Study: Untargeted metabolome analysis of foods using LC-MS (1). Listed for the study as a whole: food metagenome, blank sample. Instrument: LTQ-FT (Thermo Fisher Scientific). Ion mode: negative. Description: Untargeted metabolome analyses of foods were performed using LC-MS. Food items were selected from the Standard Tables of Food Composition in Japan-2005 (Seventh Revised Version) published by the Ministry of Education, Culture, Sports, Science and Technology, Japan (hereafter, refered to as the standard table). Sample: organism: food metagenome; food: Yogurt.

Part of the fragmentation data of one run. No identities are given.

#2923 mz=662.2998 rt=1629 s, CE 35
**dominant [50-100%]** 600.3427; 644.4194
**major [20-50%]** 582.4498; 632.4249
**minor [5-20%]** 525.3093; 543.3755; 552.2227; 570.4443; 614.3339; 618.4424

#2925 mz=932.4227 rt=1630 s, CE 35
**dominant [50-100%]** 888.4047
**minor [5-20%]** 844.5150
**trace [0-5%]** 759.4793; 870.4556

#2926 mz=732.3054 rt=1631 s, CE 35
**dominant [50-100%]** 714.3465
**minor [5-20%]** 369.3760; 467.1927
**trace [0-5%]** 387.3625; 449.1849; 484.2084; 670.5571; 696.2514

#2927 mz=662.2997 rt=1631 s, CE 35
**dominant [50-100%]** 600.3506; 644.3361
**major [20-50%]** 570.3111; 582.3615; 632.4144
**minor [5-20%]** 432.3104; 543.2325; 614.3306; 618.4016; 626.2259

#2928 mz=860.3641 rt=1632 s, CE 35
**dominant [50-100%]** 842.4075; 843.3597
**major [20-50%]** 844.4999
**minor [5-20%]** 799.5189; 824.4501; 825.4080; 826.3649
**trace [0-5%]** 467.1373; 781.3298; 798.5334

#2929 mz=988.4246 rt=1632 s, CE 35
**dominant [50-100%]** 970.5117; 971.5071
**major [20-50%]** 807.4725
**minor [5-20%]** 663.5271; 789.4119; 926.5782; 927.3707; 944.4421; 952.4478; 953.4861

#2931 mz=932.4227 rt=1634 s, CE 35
**dominant [50-100%]** 888.4124
**minor [5-20%]** 844.3900
**trace [0-5%]** 759.4819; 870.4185

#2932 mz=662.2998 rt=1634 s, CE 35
**dominant [50-100%]** 600.3437
**major [20-50%]** 570.2969; 582.3405; 614.3637; 632.4488; 644.5032
**minor [5-20%]** 400.3085; 402.2692; 513.1642; 626.4142

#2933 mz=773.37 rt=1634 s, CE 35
**dominant [50-100%]** 729.4415
**minor [5-20%]** 614.3849; 615.5365; 699.5338; 711.3029; 730.3615
**trace [0-5%]** 354.1171; 576.9300; 672.7654; 685.3843

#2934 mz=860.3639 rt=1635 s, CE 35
**dominant [50-100%]** 842.4242; 843.4074
**major [20-50%]** 825.4448; 844.3775
**minor [5-20%]** 799.4119; 800.3370; 824.3904; 826.3382
**trace [0-5%]** 467.2538; 798.3826

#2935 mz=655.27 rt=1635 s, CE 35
**dominant [50-100%]** 513.3146; 557.4327
**major [20-50%]** 573.5813
**minor [5-20%]** 469.3544; 551.6718
**trace [0-5%]** 527.2054; 556.7618; 623.8204; 633.0518; 637.5053

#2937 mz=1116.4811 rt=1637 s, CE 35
**dominant [50-100%]** 1098.4993; 1099.4979
**major [20-50%]** 1081.5665
**minor [5-20%]** 1054.4277; 1055.5642; 1072.5198; 1080.4169
**trace [0-5%]** 630.4524; 728.3715; 1037.6080

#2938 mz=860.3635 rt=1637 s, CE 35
**dominant [50-100%]** 842.4013; 843.3133
**minor [5-20%]** 467.2726; 798.3699; 799.3867; 824.3873; 825.3862
**trace [0-5%]** 613.4377; 781.4360; 816.4434

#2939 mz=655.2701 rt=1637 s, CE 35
**dominant [50-100%]** 513.3881; 557.3727
**major [20-50%]** 573.6823
**minor [5-20%]** 469.3776; 551.6522; 611.3375
**trace [0-5%]** 539.5187; 632.7142; 633.5522; 637.1988

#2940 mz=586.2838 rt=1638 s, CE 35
**dominant [50-100%]** 542.3417
**minor [5-20%]** 568.3472
**trace [0-5%]** 341.2734; 385.3268; 421.3111; 482.3174; 525.3975; 563.4498; 569.3670; 576.7509

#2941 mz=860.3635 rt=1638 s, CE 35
**dominant [50-100%]** 842.4254; 843.3737
**major [20-50%]** 844.4241
**minor [5-20%]** 799.3978; 824.3947; 825.3963; 826.4673
**trace [0-5%]** 781.5997; 798.4293; 800.3881

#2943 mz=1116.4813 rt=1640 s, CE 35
**dominant [50-100%]** 1098.5405; 1099.5468
**major [20-50%]** 1081.5521
**minor [5-20%]** 728.3555; 1054.4617; 1055.5613; 1072.5732; 1080.5031
**trace [0-5%]** 630.3110; 1037.4696

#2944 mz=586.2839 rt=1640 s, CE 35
**dominant [50-100%]** 542.3598
**trace [0-5%]** 341.2767; 385.3004; 421.3376; 524.4845; 525.3868; 556.3463; 568.2404; 569.3578; 576.5364

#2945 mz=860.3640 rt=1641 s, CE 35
**dominant [50-100%]** 842.4336; 843.4221
**major [20-50%]** 824.3801
**minor [5-20%]** 798.3955; 799.4202; 825.4219
**trace [0-5%]** 369.4485; 467.2152; 781.2508; 816.4130

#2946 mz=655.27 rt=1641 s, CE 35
**dominant [50-100%]** 513.3504; 557.4066
**major [20-50%]** 573.6411
**minor [5-20%]** 469.4284; 551.7333
**trace [0-5%]** 483.3335; 527.2744; 611.4178; 632.9696; 637.5312

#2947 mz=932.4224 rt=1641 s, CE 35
**dominant [50-100%]** 889.5681; 890.4442
**minor [5-20%]** 845.3112; 846.3768
**trace [0-5%]** 760.1860; 844.4738; 872.4658; 888.4180; 916.3683

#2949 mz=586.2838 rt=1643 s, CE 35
**dominant [50-100%]** 542.3152
**minor [5-20%]** 568.2869
**trace [0-5%]** 341.2593; 385.3243; 421.2322; 524.3338; 525.3479; 569.3221

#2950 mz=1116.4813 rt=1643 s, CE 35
**dominant [50-100%]** 1098.4968; 1099.5063
**major [20-50%]** 1081.4811
**minor [5-20%]** 1054.5730; 1055.5664; 1072.5615; 1080.4924
**trace [0-5%]** 711.2689; 1036.4266; 1037.5388

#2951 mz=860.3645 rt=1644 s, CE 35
**dominant [50-100%]** 842.4098; 843.3331
**minor [5-20%]** 798.4005; 799.4453; 824.4180; 825.3260
**trace [0-5%]** 467.3516; 595.1612; 780.4567; 781.4098

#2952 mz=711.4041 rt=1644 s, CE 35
**dominant [50-100%]** 582.4151
**minor [5-20%]** 242.3036; 339.2816; 467.3390; 693.4553
**trace [0-5%]** 468.3212; 485.3965; 564.4201; 667.6281; 694.4615

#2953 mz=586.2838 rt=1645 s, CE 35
**dominant [50-100%]** 542.3151
**major [20-50%]** 543.3692
**minor [5-20%]** 385.3212
**trace [0-5%]** 341.3079; 386.4344; 421.1304; 525.4073; 568.3754; 569.3015

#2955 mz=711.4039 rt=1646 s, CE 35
**dominant [50-100%]** 582.5146
**minor [5-20%]** 242.2344; 339.2864; 467.3723; 693.4532
**trace [0-5%]** 371.3382; 406.2283; 424.4008; 667.5246; 694.4908

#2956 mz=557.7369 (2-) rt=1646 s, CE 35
**dominant [50-100%]** 548.9001
**major [20-50%]** 540.1444
**minor [5-20%]** 526.9639
**trace [0-5%]** 369.1879; 467.2454; 518.0773; 536.0654; 540.8917; 630.4503; 728.3894

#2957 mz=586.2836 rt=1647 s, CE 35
**dominant [50-100%]** 542.3489
**major [20-50%]** 543.3504
**minor [5-20%]** 385.3250; 568.3509
**trace [0-5%]** 341.3419; 482.3256; 524.3940; 525.3853; 569.3154

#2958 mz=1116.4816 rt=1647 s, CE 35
**dominant [50-100%]** 1099.4941; 1100.5601
**major [20-50%]** 1081.4484; 1098.4932
**minor [5-20%]** 1054.5283; 1055.4695; 1080.4672; 1082.5571
**trace [0-5%]** 728.3130; 1056.4536

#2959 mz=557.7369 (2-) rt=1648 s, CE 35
**dominant [50-100%]** 548.9810
**major [20-50%]** 540.2306
**minor [5-20%]** 540.9219
**trace [0-5%]** 369.2117; 467.3424; 527.0567; 536.0336; 549.9206; 630.3874; 728.3535

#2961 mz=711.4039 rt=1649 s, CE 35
**dominant [50-100%]** 582.5225
**minor [5-20%]** 242.2442; 467.3294; 693.4298
**trace [0-5%]** 243.0999; 339.3269; 468.3224; 485.4079; 667.5549; 694.3735

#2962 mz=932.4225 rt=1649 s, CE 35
**dominant [50-100%]** 888.4312; 889.5065
**minor [5-20%]** 844.4483; 845.4844
**trace [0-5%]** 759.3741; 760.4485; 870.4285; 871.4659; 914.4328

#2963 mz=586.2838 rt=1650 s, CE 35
**dominant [50-100%]** 542.3466
**major [20-50%]** 543.3568
**minor [5-20%]** 385.2683
**trace [0-5%]** 341.2823; 386.2690; 421.2693; 482.2925; 525.3246; 568.3768; 569.3667

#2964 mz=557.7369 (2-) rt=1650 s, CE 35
**dominant [50-100%]** 548.9211
**major [20-50%]** 540.1288
**minor [5-20%]** 526.9618
**trace [0-5%]** 369.2631; 467.2010; 518.1387; 535.8852; 540.9146; 630.3818; 728.3336

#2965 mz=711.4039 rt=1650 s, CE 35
**dominant [50-100%]** 582.4500
**major [20-50%]** 583.5119
**minor [5-20%]** 242.1980; 339.2343; 467.4390; 468.3268; 693.4219; 694.5010
**trace [0-5%]** 243.2175; 667.5086

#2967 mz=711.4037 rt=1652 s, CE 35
**dominant [50-100%]** 582.4471
**major [20-50%]** 583.4333
**minor [5-20%]** 242.2509; 339.1921; 467.3688; 468.3987; 693.4106; 694.4103
**trace [0-5%]** 243.2639; 667.5942

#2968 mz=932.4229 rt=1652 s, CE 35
**dominant [50-100%]** 888.4467
**major [20-50%]** 889.4355
**minor [5-20%]** 844.4379
**trace [0-5%]** 759.4180; 845.5129; 870.4709

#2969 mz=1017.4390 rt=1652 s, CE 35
**dominant [50-100%]** 973.4030
**minor [5-20%]** 844.5299; 929.4716
**trace [0-5%]** 787.5012; 800.4215; 808.4005; 885.4619; 888.4452; 955.4222; 999.4270

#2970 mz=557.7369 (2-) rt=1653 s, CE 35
**dominant [50-100%]** 548.9050
**major [20-50%]** 540.2181
**minor [5-20%]** 526.9820
**trace [0-5%]** 369.2592; 467.3043; 517.9703; 535.9982; 612.3311; 630.3520; 728.4257

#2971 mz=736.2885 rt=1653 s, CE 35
**dominant [50-100%]** 288.1744

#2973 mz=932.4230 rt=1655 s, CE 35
**dominant [50-100%]** 888.4096
**minor [5-20%]** 844.4385
**trace [0-5%]** 759.4590; 870.4552; 914.4630

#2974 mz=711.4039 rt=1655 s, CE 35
**dominant [50-100%]** 582.4658
**major [20-50%]** 583.4565
**minor [5-20%]** 242.2527; 339.2607; 467.4243; 693.3935; 694.4346
**trace [0-5%]** 243.2920; 468.4207; 667.6058

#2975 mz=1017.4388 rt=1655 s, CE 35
**dominant [50-100%]** 973.4143
**minor [5-20%]** 844.4257; 929.4386
**trace [0-5%]** 787.3778; 800.4972; 826.4130; 885.4794; 888.4991; 955.4680; 999.4009

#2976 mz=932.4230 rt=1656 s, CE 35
**dominant [50-100%]** 888.4894
**major [20-50%]** 889.5024
**minor [5-20%]** 844.4699
**trace [0-5%]** 759.4190; 845.5660; 870.3796; 914.4116

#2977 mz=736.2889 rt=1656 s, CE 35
**dominant [50-100%]** 288.2203
**trace [0-5%]** 270.0705; 655.2068; 676.2559; 714.3929

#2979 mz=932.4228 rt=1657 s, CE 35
**dominant [50-100%]** 888.4245
**minor [5-20%]** 844.5336
**trace [0-5%]** 759.3654; 870.5196; 914.4597

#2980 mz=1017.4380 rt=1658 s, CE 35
**dominant [50-100%]** 973.4373
**minor [5-20%]** 844.4961; 929.4220
**trace [0-5%]** 787.4288; 800.3781; 826.3906; 888.4452; 911.5908; 955.5138; 999.5098

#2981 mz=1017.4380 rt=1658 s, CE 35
**dominant [50-100%]** 973.4312; 974.4438
**minor [5-20%]** 844.4742; 929.4585; 930.4803
**trace [0-5%]** 845.5315; 888.4354; 955.5117; 956.4478; 999.4305

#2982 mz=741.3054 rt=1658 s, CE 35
**dominant [50-100%]** 723.3339
**minor [5-20%]** 608.4492; 679.3514; 705.4268; 706.4796
**trace [0-5%]** 594.3564; 626.4100; 661.4025; 662.3956; 724.2679

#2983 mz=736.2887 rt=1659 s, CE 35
**dominant [50-100%]** 288.2375
**trace [0-5%]** 270.3253; 491.2688; 492.5970

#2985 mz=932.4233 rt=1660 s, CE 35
**dominant [50-100%]** 888.3998
**minor [5-20%]** 844.4728
**trace [0-5%]** 759.5123; 870.5662; 914.4346

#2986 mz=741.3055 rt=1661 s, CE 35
**dominant [50-100%]** 723.3696
**minor [5-20%]** 608.4426; 679.3588; 705.4543; 706.3618
**trace [0-5%]** 594.4195; 626.4566; 644.4654; 661.3262; 697.4249

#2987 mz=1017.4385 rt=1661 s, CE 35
**dominant [50-100%]** 973.4529; 974.4054
**minor [5-20%]** 845.4171; 929.4580; 930.4366; 956.5519
**trace [0-5%]** 844.4160; 889.5060; 955.3987; 1000.3813

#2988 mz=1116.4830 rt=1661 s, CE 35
**dominant [50-100%]** 1098.4795; 1099.4592
**major [20-50%]** 1081.4663; 1100.4733
**minor [5-20%]** 1054.5327; 1055.4666; 1080.4600; 1082.4375
**trace [0-5%]** 1037.4778; 1072.5247

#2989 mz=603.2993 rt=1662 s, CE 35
**dominant [50-100%]** 559.3566; 585.3513
**minor [5-20%]** 371.2051; 415.2292; 442.2765; 541.3136; 573.4266
**trace [0-5%]** 341.2758; 438.2315; 555.3718

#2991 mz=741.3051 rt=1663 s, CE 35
**dominant [50-100%]** 723.3455
**minor [5-20%]** 608.4025; 679.4289; 705.4548; 706.3531
**trace [0-5%]** 594.4267; 626.3991; 661.3752; 662.3969; 724.3742

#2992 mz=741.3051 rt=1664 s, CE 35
**dominant [50-100%]** 723.3672; 724.3653
**minor [5-20%]** 608.3842; 609.4481; 679.3247; 680.3954; 706.3713; 707.4406
**trace [0-5%]** 594.3228; 662.3474

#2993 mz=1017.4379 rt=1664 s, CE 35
**dominant [50-100%]** 973.4581; 974.4938
**minor [5-20%]** 844.3440; 845.4877; 929.4545; 930.4730
**trace [0-5%]** 888.5387; 889.3634; 955.4305; 956.5199

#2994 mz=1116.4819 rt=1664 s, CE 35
**dominant [50-100%]** 1099.4628
**major [20-50%]** 1081.6121; 1098.4729; 1100.4711
**minor [5-20%]** 1054.3740; 1055.5000; 1080.5284; 1082.4778
**trace [0-5%]** 728.4968; 1072.3711

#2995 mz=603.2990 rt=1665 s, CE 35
**dominant [50-100%]** 559.4295
**major [20-50%]** 371.2346; 415.2657; 585.3755
**minor [5-20%]** 341.2930; 541.4337; 573.4316
**trace [0-5%]** 353.2968; 438.2803; 442.3216

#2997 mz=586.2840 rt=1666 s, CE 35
**dominant [50-100%]** 542.3559
**trace [0-5%]** 341.2952; 385.3739; 438.4115; 482.4343; 524.3877; 525.4011; 556.3099; 568.2474; 569.3244

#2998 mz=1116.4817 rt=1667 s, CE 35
**dominant [50-100%]** 1098.4885; 1099.4600
**major [20-50%]** 1081.5184
**minor [5-20%]** 1054.4808; 1055.5056; 1072.4829; 1080.5103
**trace [0-5%]** 630.3031; 728.5170; 1063.5123

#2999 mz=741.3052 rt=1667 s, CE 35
**dominant [50-100%]** 723.3489; 724.3582
**minor [5-20%]** 608.4083; 609.4846; 679.3941; 680.4168; 705.6115; 706.4206; 707.3857
**trace [0-5%]** 594.4028

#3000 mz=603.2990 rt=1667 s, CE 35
**dominant [50-100%]** 559.4421
**major [20-50%]** 371.3138; 415.2062; 585.3890
**minor [5-20%]** 341.2660; 541.3624; 573.3412
**trace [0-5%]** 397.2544; 438.3618; 442.3000

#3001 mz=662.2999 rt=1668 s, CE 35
**dominant [50-100%]** 403.2225; 600.3366; 644.3852
**major [20-50%]** 497.3970; 570.4350; 582.3738; 632.3388
**minor [5-20%]** 432.2853; 614.3564; 618.4114

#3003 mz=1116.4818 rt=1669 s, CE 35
**dominant [50-100%]** 1098.4949; 1099.4778
**major [20-50%]** 1081.4578
**minor [5-20%]** 1054.4617; 1055.5154; 1072.4301; 1080.4380
**trace [0-5%]** 630.3873; 1036.3341; 1037.4519

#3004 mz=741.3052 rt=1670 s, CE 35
**dominant [50-100%]** 723.3516; 724.3589
**minor [5-20%]** 608.3696; 679.3689; 706.3630; 707.4138
**trace [0-5%]** 594.3625; 609.3892; 680.5021; 705.3962

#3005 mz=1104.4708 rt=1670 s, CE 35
**dominant [50-100%]** 1060.4768
**major [20-50%]** 1016.4906
**minor [5-20%]** 931.4513; 975.5592; 1042.5251
**trace [0-5%]** 787.4938; 887.4738; 913.4493; 972.4930; 1086.5743

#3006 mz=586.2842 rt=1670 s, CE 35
**dominant [50-100%]** 542.3259
**minor [5-20%]** 568.2628
**trace [0-5%]** 341.2781; 385.3400; 421.3118; 525.4587; 563.3829; 569.4117; 576.5938

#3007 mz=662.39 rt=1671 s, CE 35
**dominant [50-100%]** 403.3525; 644.4385
**major [20-50%]** 497.4750; 600.3569
**minor [5-20%]** 238.1874; 570.4301; 582.4276; 618.4171; 626.3499; 632.4000

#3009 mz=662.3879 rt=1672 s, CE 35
**dominant [50-100%]** 403.2268; 644.4041
**major [20-50%]** 497.3728; 600.3925
**minor [5-20%]** 238.2140; 570.4650; 582.3553; 618.3006; 632.2988
**trace [0-5%]** 614.4357

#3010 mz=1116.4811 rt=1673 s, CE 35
**dominant [50-100%]** 1098.5240; 1099.4893
**major [20-50%]** 1081.5260
**minor [5-20%]** 1037.4463; 1054.3826; 1055.4749; 1072.5682; 1080.4578
**trace [0-5%]** 1036.4988; 1063.6974

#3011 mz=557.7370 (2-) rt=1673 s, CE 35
**dominant [50-100%]** 548.9709
**major [20-50%]** 540.1776
**trace [0-5%]** 369.2860; 413.4557; 443.4257; 526.8573; 528.4505; 540.9722; 630.4388; 728.3386

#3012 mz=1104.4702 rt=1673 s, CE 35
**dominant [50-100%]** 1060.4336
**minor [5-20%]** 931.4178; 975.4340; 1016.4280; 1042.3911
**trace [0-5%]** 787.3407; 869.3224; 887.4773; 895.5208; 1086.3784

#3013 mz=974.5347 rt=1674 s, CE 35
**dominant [50-100%]** 845.5235; 944.6260
**major [20-50%]** 815.5761
**minor [5-20%]** 587.4016; 827.5799; 956.5427
**trace [0-5%]** 402.3578; 641.5295; 717.5839; 797.3771

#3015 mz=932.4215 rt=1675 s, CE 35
**dominant [50-100%]** 888.4448
**major [20-50%]** 889.4069
**minor [5-20%]** 844.5148
**trace [0-5%]** 759.4528; 845.4367; 870.4434; 914.3691

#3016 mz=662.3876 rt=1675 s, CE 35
**dominant [50-100%]** 403.3102; 644.4329
**major [20-50%]** 497.4561; 600.4289
**minor [5-20%]** 238.1219; 570.4220; 582.3414; 618.5308; 632.3804
**trace [0-5%]** 359.2783

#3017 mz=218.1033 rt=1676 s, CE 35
**dominant [50-100%]** 87.9886
**minor [5-20%]** 146.1065
**trace [0-5%]** 187.0743; 188.1396

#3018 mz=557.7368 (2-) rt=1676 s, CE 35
**dominant [50-100%]** 548.9308
**major [20-50%]** 540.5544
**minor [5-20%]** 527.0316; 539.8406
**trace [0-5%]** 369.3339; 413.4190; 467.2698; 535.9169; 630.3627; 728.3848

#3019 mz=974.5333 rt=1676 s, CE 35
**dominant [50-100%]** 845.5167; 944.5432
**major [20-50%]** 815.6489
**minor [5-20%]** 587.5112; 827.6147; 956.5187
**trace [0-5%]** 424.3473; 744.6476; 797.5891; 930.4058

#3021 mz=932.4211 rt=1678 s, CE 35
**dominant [50-100%]** 888.4728
**major [20-50%]** 889.4100
**minor [5-20%]** 844.5004
**trace [0-5%]** 759.4713; 845.5023; 870.4749

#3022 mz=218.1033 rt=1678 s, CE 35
**dominant [50-100%]** 87.8927
**minor [5-20%]** 146.0134

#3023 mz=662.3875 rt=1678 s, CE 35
**dominant [50-100%]** 403.2981
**major [20-50%]** 404.2722; 497.3688; 644.4176; 645.4114
**minor [5-20%]** 238.1859; 256.2225; 498.4849; 600.4565; 601.4619

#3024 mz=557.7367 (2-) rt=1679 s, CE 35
**dominant [50-100%]** 548.9337
**major [20-50%]** 540.1519
**minor [5-20%]** 527.0034
**trace [0-5%]** 369.3140; 467.3522; 517.8041; 535.9626; 540.9026; 630.4829; 728.3445

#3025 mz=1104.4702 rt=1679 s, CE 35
**dominant [50-100%]** 1060.5234
**minor [5-20%]** 931.4364; 975.4364; 1016.5378; 1042.4467
**trace [0-5%]** 787.4307; 887.4148; 913.2358; 972.5648; 1086.6084

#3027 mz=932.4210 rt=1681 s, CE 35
**dominant [50-100%]** 888.4650
**major [20-50%]** 889.4061
**minor [5-20%]** 844.4800
**trace [0-5%]** 759.4250; 845.4890; 870.4860; 914.5055

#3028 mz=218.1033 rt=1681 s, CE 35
**dominant [50-100%]** 87.8813
**minor [5-20%]** 146.0497

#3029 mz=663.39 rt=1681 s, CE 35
**dominant [50-100%]** 403.2754
**major [20-50%]** 404.2831; 497.3562; 644.4352; 645.5475
**minor [5-20%]** 238.1408; 256.1407; 498.4911; 600.3351; 601.2638

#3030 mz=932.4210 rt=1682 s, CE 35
**dominant [50-100%]** 889.3441; 890.4333
**minor [5-20%]** 845.4749; 846.5500
**trace [0-5%]** 760.4180; 761.4329; 844.5798; 871.6258; 872.6338; 916.4236

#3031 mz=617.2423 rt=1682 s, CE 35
**dominant [50-100%]** 599.3007
**minor [5-20%]** 484.2720; 502.3045; 581.2772; 582.2988
**trace [0-5%]** 369.4355; 466.1385; 467.3452; 600.3919; 607.3483

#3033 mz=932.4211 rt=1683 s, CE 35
**dominant [50-100%]** 888.3996
**minor [5-20%]** 844.4235
**trace [0-5%]** 759.4161; 870.5143; 914.3979

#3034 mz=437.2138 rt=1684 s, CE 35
**dominant [50-100%]** 218.1125
**trace [0-5%]** 146.0335; 396.9312

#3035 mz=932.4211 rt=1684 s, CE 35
**dominant [50-100%]** 889.4681; 890.4126
**minor [5-20%]** 845.4963; 846.4284; 888.5568
**trace [0-5%]** 760.4086; 761.3840; 871.4475; 872.4221

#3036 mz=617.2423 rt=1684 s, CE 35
**dominant [50-100%]** 599.3816
**minor [5-20%]** 484.3326; 502.3526; 581.2473; 582.3493
**trace [0-5%]** 369.1973; 466.2220; 483.6777; 564.3134; 600.3411

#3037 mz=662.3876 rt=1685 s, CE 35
**dominant [50-100%]** 403.3054
**major [20-50%]** 404.2961; 497.4351; 644.4220
**minor [5-20%]** 238.1506; 256.1238; 498.5311; 600.4151; 601.4435; 645.5361

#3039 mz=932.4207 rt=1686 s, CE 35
**dominant [50-100%]** 888.4307
**minor [5-20%]** 844.4146
**trace [0-5%]** 759.4788; 870.5048

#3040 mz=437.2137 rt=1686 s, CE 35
**dominant [50-100%]** 218.1655
**trace [0-5%]** 146.0869; 347.1472

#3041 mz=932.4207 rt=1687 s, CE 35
**dominant [50-100%]** 889.4897; 890.4417
**minor [5-20%]** 846.4500; 888.6973
**trace [0-5%]** 760.4848; 761.3998; 845.4581; 872.5308; 915.9324

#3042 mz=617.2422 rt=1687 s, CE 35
**dominant [50-100%]** 599.2956
**major [20-50%]** 484.2535; 582.3102
**minor [5-20%]** 502.3707; 581.2571
**trace [0-5%]** 369.1990; 466.3021; 483.2477; 600.1298; 607.5446

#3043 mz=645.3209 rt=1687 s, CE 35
**dominant [50-100%]** 601.3425
**trace [0-5%]** 571.4421; 584.3976; 615.4518; 627.4780; 636.0080

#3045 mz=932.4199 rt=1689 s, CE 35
**dominant [50-100%]** 888.4066
**minor [5-20%]** 844.5084
**trace [0-5%]** 759.4293; 870.4512; 914.3111

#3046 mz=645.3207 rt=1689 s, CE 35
**dominant [50-100%]** 601.3810
**trace [0-5%]** 571.5443; 615.4295; 627.3334

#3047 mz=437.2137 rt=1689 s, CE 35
**dominant [50-100%]** 218.1451
**trace [0-5%]** 145.9780; 347.0416

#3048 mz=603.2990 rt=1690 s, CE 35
**dominant [50-100%]** 559.3839
**major [20-50%]** 371.2272; 415.3028; 585.3318
**minor [5-20%]** 341.3409; 541.3863; 573.5106
**trace [0-5%]** 353.1130; 523.3553; 555.2137

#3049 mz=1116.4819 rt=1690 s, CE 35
**dominant [50-100%]** 1099.4781
**major [20-50%]** 1098.4618; 1100.4409
**minor [5-20%]** 1054.5059; 1055.5454; 1080.4120; 1081.4952; 1082.5564
**trace [0-5%]** 1056.5576; 1072.5504

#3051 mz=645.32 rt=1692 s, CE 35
**dominant [50-100%]** 601.3557
**trace [0-5%]** 571.4886; 615.4244; 627.4888

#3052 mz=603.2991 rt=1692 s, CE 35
**dominant [50-100%]** 559.3349
**major [20-50%]** 371.2420; 415.2063; 585.3453
**minor [5-20%]** 442.1415; 541.3299; 573.4247
**trace [0-5%]** 341.2147; 412.4529; 572.3327

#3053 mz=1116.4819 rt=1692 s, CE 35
**dominant [50-100%]** 1098.5437; 1099.5051; 1100.5264
**major [20-50%]** 1081.4320
**minor [5-20%]** 1055.5642; 1080.3566; 1082.5553
**trace [0-5%]** 728.4266; 1054.7366; 1056.5215

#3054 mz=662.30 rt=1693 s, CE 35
**dominant [50-100%]** 403.2693; 600.3409; 644.4067
**major [20-50%]** 497.3494; 582.2136; 632.4069
**minor [5-20%]** 543.4269; 570.5219; 614.4908; 618.3242

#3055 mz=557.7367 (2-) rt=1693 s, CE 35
**dominant [50-100%]** 549.0017
**major [20-50%]** 540.2121
**minor [5-20%]** 540.9662
**trace [0-5%]** 369.2032; 526.8760; 527.5541; 535.8728; 549.9879; 630.3594; 728.3287

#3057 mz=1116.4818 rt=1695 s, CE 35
**dominant [50-100%]** 1098.4861; 1099.4802
**major [20-50%]** 1081.5020
**minor [5-20%]** 630.4567; 1036.5852; 1037.5835; 1054.5593; 1055.4883; 1072.6217; 1080.5486

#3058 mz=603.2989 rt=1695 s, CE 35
**dominant [50-100%]** 559.4148
**major [20-50%]** 415.2778; 585.2585
**minor [5-20%]** 371.2996; 541.3636; 573.4189
**trace [0-5%]** 341.2390; 511.2486; 529.3466; 572.4444

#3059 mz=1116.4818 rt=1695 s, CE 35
**dominant [50-100%]** 1099.4587; 1100.4780
**major [20-50%]** 1081.4807; 1098.4670
**minor [5-20%]** 1055.4940; 1073.4681; 1080.3578; 1082.5430
**trace [0-5%]** 1037.5624; 1054.4224

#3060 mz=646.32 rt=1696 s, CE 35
**dominant [50-100%]** 601.4009; 602.3810
**minor [5-20%]** 572.4598
**trace [0-5%]** 429.2800; 485.0555; 571.4274; 615.3604; 616.3492; 627.2817; 628.5363

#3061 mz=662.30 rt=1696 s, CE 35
**dominant [50-100%]** 403.3053; 600.3928; 644.4739
**major [20-50%]** 497.4406; 570.4106; 582.3159; 632.3815
**minor [5-20%]** 543.3065; 614.3345; 618.4450

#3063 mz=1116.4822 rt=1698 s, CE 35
**dominant [50-100%]** 1098.4393; 1099.5552
**major [20-50%]** 1081.5543
**minor [5-20%]** 728.2866; 1054.5640; 1055.2917; 1080.5201
**trace [0-5%]** 630.4240; 1036.3169; 1037.2826

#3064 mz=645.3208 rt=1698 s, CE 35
**dominant [50-100%]** 601.3813; 602.4026
**trace [0-5%]** 446.3240; 571.4792; 572.4823; 584.4786; 615.4641; 616.4521; 627.6446; 628.4677
